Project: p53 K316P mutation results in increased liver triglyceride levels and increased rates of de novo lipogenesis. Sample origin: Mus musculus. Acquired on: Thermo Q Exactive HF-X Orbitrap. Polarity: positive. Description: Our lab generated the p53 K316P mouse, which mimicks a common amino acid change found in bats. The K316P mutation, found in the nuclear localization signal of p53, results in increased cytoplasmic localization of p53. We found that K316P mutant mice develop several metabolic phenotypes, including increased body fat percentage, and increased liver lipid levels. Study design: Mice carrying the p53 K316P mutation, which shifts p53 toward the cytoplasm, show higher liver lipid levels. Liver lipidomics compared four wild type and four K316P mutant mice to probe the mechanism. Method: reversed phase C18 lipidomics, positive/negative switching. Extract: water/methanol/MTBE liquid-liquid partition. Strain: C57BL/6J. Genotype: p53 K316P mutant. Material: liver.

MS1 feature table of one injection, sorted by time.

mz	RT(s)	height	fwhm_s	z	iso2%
853.7268	432	4.7e5	8	-	-
728.5890	432	4.6e5	106	1	-
904.8286	432	4.0e5	7	-	-
923.7882	432	4.0e5	5	-	-
796.5488	434	9.7e5	16	1	-
385.2739	435	1.4e7	11	1	4
340.3939	435	7.4e6	13	1	4
884.5441	435	4.0e6	11	1	18
867.5174	435	3.8e6	11	1	16
911.4816	435	2.6e6	11	1	14
849.5071	435	6.8e5	11	1	-
695.5030	435	6.1e5	8	1	-
927.4558	435	4.3e5	11	1	-
921.4355	435	3.8e5	8	-	-
889.4994	436	5.2e6	11	1	15
816.5751	436	1.2e6	13	1	-
905.4708	436	8.0e5	11	1	-
684.5629	436	3.8e5	46	-	-
840.5752	437	7.9e5	12	1	-
575.2842	439	5.0e5	10	-	-
531.2580	440	5.8e5	10	-	-
804.5549	440	5.0e5	12	1	-
488.3947	440	4.8e5	16	1	-
572.4659	440	4.6e5	31	-	-
327.3816	440	4.0e5	17	-	-
441.2978	441	2.2e6	88	1	-
360.3238	441	1.7e6	8	1	-
616.4909	441	1.3e6	21	1	-
493.3502	441	1.3e6	15	1	-
327.2532	441	7.9e5	17	1	-
437.1939	441	5.3e5	12	-	-
266.1729	441	5.2e5	13	-	-
487.2315	441	5.2e5	10	-	-
590.4753	441	5.2e5	12	-	-
619.3107	441	4.2e5	20	-	-
842.5897	441	4.1e5	12	1	-
338.3418	443	2.4e7	11	1	3
370.4046	443	3.4e6	11	1	4
675.6766	443	3.1e6	8	1	13
321.3154	443	1.7e6	11	1	-
